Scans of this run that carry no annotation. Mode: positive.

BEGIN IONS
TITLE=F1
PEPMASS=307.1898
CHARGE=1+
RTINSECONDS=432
95.0854 6
105.0698 7
107.0856 8
109.0646 9
109.1013 5
119.0862 8
121.1013 8
123.0806 14
133.1011 9
145.1013 17
151.0756 100
159.1168 8
161.0963 5
163.1118 6
173.0959 7
173.1328 6
187.1120 12
187.1477 7
189.1276 27
191.1074 7
201.1277 6
201.1635 7
205.1222 6
207.1383 38
213.1277 5
215.1069 6
231.1383 9
233.1169 15
243.1385 5
243.1740 9
247.1691 11
261.1487 5
261.1851 7
271.1689 8
289.1791 31
307.1894 41
END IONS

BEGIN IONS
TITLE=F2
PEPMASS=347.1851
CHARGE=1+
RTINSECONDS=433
95.0856 4
119.0856 4
143.0857 3
145.1009 3
157.1013 4
159.0803 3
171.1172 4
185.1328 4
209.1330 3
210.0911 4
212.1069 4
227.1175 7
240.0893 4
241.0980 24
255.1131 87
255.1728 3
269.1533 4
283.1075 100
283.1673 8
301.1797 9
311.1637 7
315.1330 31
329.1743 14
347.1845 49
END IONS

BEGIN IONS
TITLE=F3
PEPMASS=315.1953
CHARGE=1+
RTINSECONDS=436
81.0700 3
93.0699 3
95.0856 3
105.0699 11
107.0854 5
109.1011 4
119.0856 4
121.1009 4
131.0856 5
133.1010 4
143.0859 6
145.1014 6
149.0597 14
157.1013 5
159.1169 3
169.1012 5
171.1171 5
173.0961 5
181.1012 3
183.1166 4
185.1327 3
195.1168 6
197.1326 6
209.1336 5
211.1484 11
213.1270 3
233.1168 5
239.1428 8
251.1799 14
255.1124 8
257.1537 7
269.1899 9
279.1740 11
283.1071 4
297.1845 31
315.1952 100
END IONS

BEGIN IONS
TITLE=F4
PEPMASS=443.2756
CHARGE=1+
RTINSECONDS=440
88.0217 32
99.0804 4
116.0529 75
148.0248 5
425.2676 2
443.2774 100
END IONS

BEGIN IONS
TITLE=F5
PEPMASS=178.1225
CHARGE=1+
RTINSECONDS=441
91.0543 11
105.0338 2
119.0492 42
122.0601 17
122.0963 2
178.1224 100
END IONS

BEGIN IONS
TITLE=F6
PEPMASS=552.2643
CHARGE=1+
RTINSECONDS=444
101.0597 3
111.0441 10
155.0703 45
173.0810 100
217.1073 48
345.1548 43
389.1807 14
517.2289 14
END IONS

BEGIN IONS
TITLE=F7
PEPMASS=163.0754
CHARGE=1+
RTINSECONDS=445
105.0335 100
123.0804 4
139.9822 3
163.0754 29
END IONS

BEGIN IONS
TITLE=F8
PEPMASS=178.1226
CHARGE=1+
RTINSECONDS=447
91.0542 11
94.0651 1
119.0492 37
122.0599 2
161.0960 2
178.1227 100
END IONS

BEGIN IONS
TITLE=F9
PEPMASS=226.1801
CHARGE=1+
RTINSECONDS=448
79.0545 4
81.0700 17
83.0857 17
84.9598 2
86.0601 2
93.0699 6
95.0855 15
96.0808 2
97.0649 4
97.1012 11
100.0757 3
107.0856 11
109.1011 3
110.0964 4
111.0804 5
114.0914 3
121.1012 11
124.1120 5
125.0960 3
128.1067 2
131.0854 3
135.1168 3
138.1276 4
143.9965 3
162.0072 3
163.1481 22
173.1326 7
180.1747 56
181.1586 7
190.1590 3
198.1850 7
208.1696 18
226.1802 100
END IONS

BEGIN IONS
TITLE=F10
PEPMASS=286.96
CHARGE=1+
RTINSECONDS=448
98.9842 100
124.9999 73
160.9766 59
162.9736 28
186.9925 9
188.9889 5
222.9691 27
224.9660 47
286.9579 46
END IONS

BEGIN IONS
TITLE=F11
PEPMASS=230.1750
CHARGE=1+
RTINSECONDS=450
81.0700 4
93.0699 5
95.0855 3
97.0649 6
107.0855 7
135.1168 31
152.1434 16
153.1274 21
163.1118 7
170.1541 6
180.1384 6
198.1488 100
END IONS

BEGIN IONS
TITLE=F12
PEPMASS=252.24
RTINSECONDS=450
83.0855 2
125.1074 17
170.1648 2
207.1862 3
252.2433 100
END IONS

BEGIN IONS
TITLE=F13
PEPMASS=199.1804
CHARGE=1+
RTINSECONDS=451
83.0856 10
100.0757 76
117.1022 5
121.1011 2
199.1804 100
END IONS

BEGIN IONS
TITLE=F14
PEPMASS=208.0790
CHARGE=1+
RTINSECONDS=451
84.9599 96
102.9703 13
125.9862 22
143.9969 29
149.0598 3
190.0685 100
208.0795 5
END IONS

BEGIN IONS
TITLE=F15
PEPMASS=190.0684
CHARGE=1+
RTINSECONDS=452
106.0649 3
116.0528 3
120.0808 13
129.0697 4
130.0652 100
175.0993 24
190.0691 27
END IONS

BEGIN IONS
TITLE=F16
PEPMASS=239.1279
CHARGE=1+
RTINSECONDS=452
83.0857 12
95.0491 6
105.0336 100
107.0854 7
109.1013 5
111.0806 8
121.0648 4
125.0962 6
133.1015 4
153.0913 3
161.0964 5
163.0755 94
179.1067 8
181.0859 6
197.1173 5
221.1176 4
221.1551 3
239.1270 9
END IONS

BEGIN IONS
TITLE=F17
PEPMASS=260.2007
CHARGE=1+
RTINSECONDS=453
79.0546 5
81.0702 10
83.0856 3
91.0543 56
93.0700 7
95.0856 15
96.0809 5
105.0701 10
106.0652 19
107.0859 3
109.1014 4
110.0966 4
115.0542 8
117.0700 78
121.1010 6
128.0620 9
129.0700 22
131.0856 13
132.0808 14
133.1012 6
141.0700 24
143.0857 68
145.1011 5
146.0966 12
155.0859 11
157.1014 7
169.1013 24
183.1172 7
225.1646 8
242.1906 100
260.2009 90
END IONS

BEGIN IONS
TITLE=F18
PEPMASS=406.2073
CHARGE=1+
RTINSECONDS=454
83.0494 4
111.0441 8
155.0704 76
173.0810 26
217.1073 15
261.1334 4
345.1550 8
389.1811 100
END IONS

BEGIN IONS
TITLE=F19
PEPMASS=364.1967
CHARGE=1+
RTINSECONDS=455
83.0493 4
101.0598 8
111.0441 32
115.0754 4
129.0546 11
143.0703 8
169.0861 3
187.0965 100
201.1121 57
END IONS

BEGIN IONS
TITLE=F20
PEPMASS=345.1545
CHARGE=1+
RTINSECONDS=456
83.0494 9
83.0858 3
101.0599 5
111.0442 22
127.0755 6
129.0548 5
155.0704 100
173.0811 69
199.0966 4
217.1074 37
345.1552 73
END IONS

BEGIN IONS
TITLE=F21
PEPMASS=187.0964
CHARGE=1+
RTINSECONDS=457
83.0494 22
88.0216 6
95.0856 5
101.0599 76
111.0442 100
123.0808 5
129.0547 43
141.0910 6
147.0654 10
159.1169 5
169.0863 4
187.0967 65
END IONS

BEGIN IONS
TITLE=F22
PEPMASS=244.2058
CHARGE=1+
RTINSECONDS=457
79.0545 18
81.0701 11
82.0651 2
84.0809 3
91.0544 26
93.0700 14
94.0653 4
95.0491 2
95.0857 7
96.0808 6
105.0700 19
107.0855 7
108.0807 3
109.1012 3
110.0964 3
115.0545 2
117.0700 10
119.0856 7
120.0806 3
121.1014 2
122.0967 2
124.1120 2
128.0620 2
129.0698 9
130.0776 2
131.0856 14
133.1014 3
134.0967 2
138.1278 2
143.0855 8
145.1014 8
157.1016 5
159.1166 2
171.1168 3
226.2172 3
244.2061 100
END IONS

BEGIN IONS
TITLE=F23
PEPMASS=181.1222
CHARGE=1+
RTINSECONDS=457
79.0545 12
91.0543 3
93.0700 19
105.0700 23
107.0856 100
121.1013 93
131.0857 6
140.0684 3
149.0963 50
181.1223 9
END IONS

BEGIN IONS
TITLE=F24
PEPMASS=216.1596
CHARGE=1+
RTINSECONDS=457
79.0544 7
81.0701 6
93.0701 9
105.0699 17
107.0856 79
109.0649 20
111.0441 5
121.1013 93
131.0860 12
139.1119 6
149.0963 100
157.0262 6
167.1069 27
174.0543 37
181.1224 62
198.2215 5
END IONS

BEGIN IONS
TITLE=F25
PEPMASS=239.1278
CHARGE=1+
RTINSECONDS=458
89.0597 6
93.0700 7
95.0491 9
95.0856 7
105.0336 98
105.0696 5
107.0855 7
109.1013 7
119.0856 8
121.1014 6
123.0441 5
123.0803 9
133.1012 7
137.0598 8
137.0962 3
147.0807 5
147.1168 6
151.1120 5
161.0964 6
163.0755 100
163.1122 3
165.0913 3
175.1119 6
175.1488 3
179.1070 10
193.1219 6
197.1168 8
203.1067 6
203.1429 3
221.1180 10
221.1539 9
239.1257 15
END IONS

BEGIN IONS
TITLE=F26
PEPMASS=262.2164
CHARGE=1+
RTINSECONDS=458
79.0545 59
81.0701 38
82.0653 9
84.0809 8
91.0543 100
93.0700 47
94.0652 10
95.0491 8
95.0856 25
96.0808 17
98.0965 6
105.0700 70
107.0856 20
108.0808 10
109.1012 10
110.0965 11
115.0542 8
117.0699 38
119.0856 29
120.0809 7
121.1012 8
122.0965 6
124.1121 6
128.0621 8
129.0699 31
130.0777 6
131.0856 48
133.1012 15
138.1277 7
143.0856 24
145.1012 26
157.1013 13
159.1168 6
171.1169 8
244.2060 55
262.2163 76
END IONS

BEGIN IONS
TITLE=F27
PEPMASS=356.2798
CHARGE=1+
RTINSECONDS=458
81.0701 10
84.0810 6
95.0857 2
121.1010 1
123.1169 23
139.1118 1
140.1435 13
217.1434 3
321.1689 1
356.2802 100
END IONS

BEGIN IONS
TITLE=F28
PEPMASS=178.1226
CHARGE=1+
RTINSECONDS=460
91.0544 12
119.0493 44
178.1228 100
END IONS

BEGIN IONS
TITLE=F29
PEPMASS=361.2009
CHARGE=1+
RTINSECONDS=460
81.0700 11
93.0700 16
95.0857 12
105.0703 11
107.0857 22
109.1014 19
111.0442 100
119.0853 15
125.0961 30
131.0490 6
131.0858 13
137.0596 6
143.0855 11
143.1067 17
145.1015 10
157.1013 11
159.0804 19
159.1172 11
163.0753 6
169.1010 11
173.0961 6
175.0752 17
179.0853 6
181.1019 6
185.0958 12
191.0701 20
197.0961 15
211.1118 6
215.1077 11
239.1077 13
249.1481 13
297.1846 10
325.1793 13
343.1549 19
343.1908 17
361.1990 100
END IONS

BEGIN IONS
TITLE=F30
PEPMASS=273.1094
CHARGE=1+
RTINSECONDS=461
81.0701 7
83.0858 6
85.0647 7
89.1125 5
92.8785 6
93.0316 7
93.0702 10
95.0496 8
95.0856 12
105.0699 8
107.0861 10
109.1012 12
111.0807 6
119.0856 14
121.1014 8
123.0807 10
124.0872 7
131.0860 8
133.1019 8
143.0857 8
145.1012 11
157.1017 12
159.1172 8
163.1120 8
171.1172 14
173.1329 12
185.1327 14
191.1072 7
199.1116 13
199.1490 10
209.1331 8
209.1755 7
227.1448 19
255.1384 13
255.1749 8
273.1101 100
END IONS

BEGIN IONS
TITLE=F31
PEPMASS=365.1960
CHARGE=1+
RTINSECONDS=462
81.0700 6
95.0855 15
105.0696 11
119.0857 11
125.0598 23
133.1014 12
135.0805 7
135.1168 19
147.1166 7
171.1169 13
173.1322 18
175.1123 7
195.1378 13
203.1064 7
217.1222 6
219.1388 37
231.1746 45
241.1581 11
245.1539 11
255.1749 7
259.1695 46
269.1537 12
273.1478 6
277.1795 100
283.1697 28
287.1648 21
301.1432 12
301.1795 37
305.1745 16
311.1632 6
319.1895 12
329.1392 6
329.1755 19
347.1486 9
347.1852 67
365.1936 59
END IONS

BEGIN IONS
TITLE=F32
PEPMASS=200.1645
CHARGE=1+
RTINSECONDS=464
79.0545 6
81.0701 98
83.0858 7
85.0650 57
91.0543 10
93.0701 4
95.0856 100
97.0649 9
99.0805 11
105.0700 15
107.0856 6
119.0856 16
121.1013 14
123.1169 16
128.9509 10
135.1168 4
135.9456 4
137.1326 9
146.9614 6
147.1169 62
159.1579 3
165.1276 46
183.1382 26
200.1647 9
END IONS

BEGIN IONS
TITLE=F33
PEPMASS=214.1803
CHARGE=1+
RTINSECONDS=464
79.0546 5
81.0701 35
83.0494 2
83.0856 2
91.0543 11
93.0700 6
95.0857 16
97.0648 2
99.0803 4
105.0700 15
107.0855 4
109.0646 1
109.1011 2
111.0807 1
119.0857 14
121.1012 11
123.0805 1
123.1169 8
135.1172 2
137.1328 2
147.1170 33
161.1324 1
162.1277 2
164.1431 6
165.1278 11
172.1692 1
182.1543 23
197.1537 12
214.1800 100
END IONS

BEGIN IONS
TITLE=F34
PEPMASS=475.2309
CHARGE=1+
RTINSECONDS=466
93.0699 3
107.0853 3
203.1059 3
355.1882 20
415.2096 100
457.2216 4
END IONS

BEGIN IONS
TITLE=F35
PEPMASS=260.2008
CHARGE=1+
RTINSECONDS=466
79.0545 43
81.0701 35
86.0603 13
91.0543 100
93.0700 36
94.0651 12
95.0492 9
95.0857 24
96.0807 10
105.0700 80
107.0856 23
108.0808 19
110.0964 11
115.0545 21
117.0699 48
119.0857 31
128.0621 33
129.0700 45
131.0856 63
133.1013 18
141.0699 18
142.0776 10
143.0857 49
145.1012 32
148.1120 10
155.0858 23
157.1012 15
159.1173 13
169.1013 22
171.1169 11
175.9561 12
183.1169 13
185.1324 12
225.1652 12
242.1903 27
260.2007 91
END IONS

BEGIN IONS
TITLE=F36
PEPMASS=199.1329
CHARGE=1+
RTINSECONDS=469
79.0545 9
81.0701 9
93.0700 16
95.0856 4
97.0649 3
105.0700 19
107.0856 94
109.0649 25
111.0441 8
121.1013 100
125.0026 5
125.0963 4
131.0856 11
139.1118 10
149.0963 91
167.1069 25
181.1225 26
END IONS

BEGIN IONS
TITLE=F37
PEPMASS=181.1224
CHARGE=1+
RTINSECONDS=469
79.0545 13
93.0700 19
105.0700 24
107.0856 100
121.1013 93
131.0856 5
135.1166 3
140.0683 4
149.0963 54
181.1222 13
END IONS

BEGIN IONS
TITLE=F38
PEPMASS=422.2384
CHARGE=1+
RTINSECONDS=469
101.0598 5
111.0441 14
129.0548 6
143.0704 5
155.0704 31
173.0811 38
187.0967 100
245.1385 25
END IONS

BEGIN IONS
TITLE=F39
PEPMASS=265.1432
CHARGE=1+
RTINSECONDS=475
93.0701 3
105.0703 5
119.0857 7
121.1011 3
131.0856 7
133.1016 6
135.0804 3
144.0936 4
145.1015 3
159.1171 71
169.1016 4
187.1119 29
205.1232 3
215.1066 3
219.1024 7
247.1329 100
265.1433 79
END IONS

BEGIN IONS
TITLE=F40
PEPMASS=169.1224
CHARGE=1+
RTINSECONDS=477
81.0701 9
91.0544 10
93.0700 100
95.0493 3
105.0700 14
107.0857 11
109.1013 6
111.0806 26
123.1169 12
133.1013 48
151.1119 14
169.1225 4
END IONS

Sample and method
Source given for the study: environmental samples
MS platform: Q Exactive
This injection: extract: PPL solid phase extraction; setting: coral reef; material: coral reef seawater dissolved organic matter
Dataset: Coral Reef DOM - HRAMP
Repository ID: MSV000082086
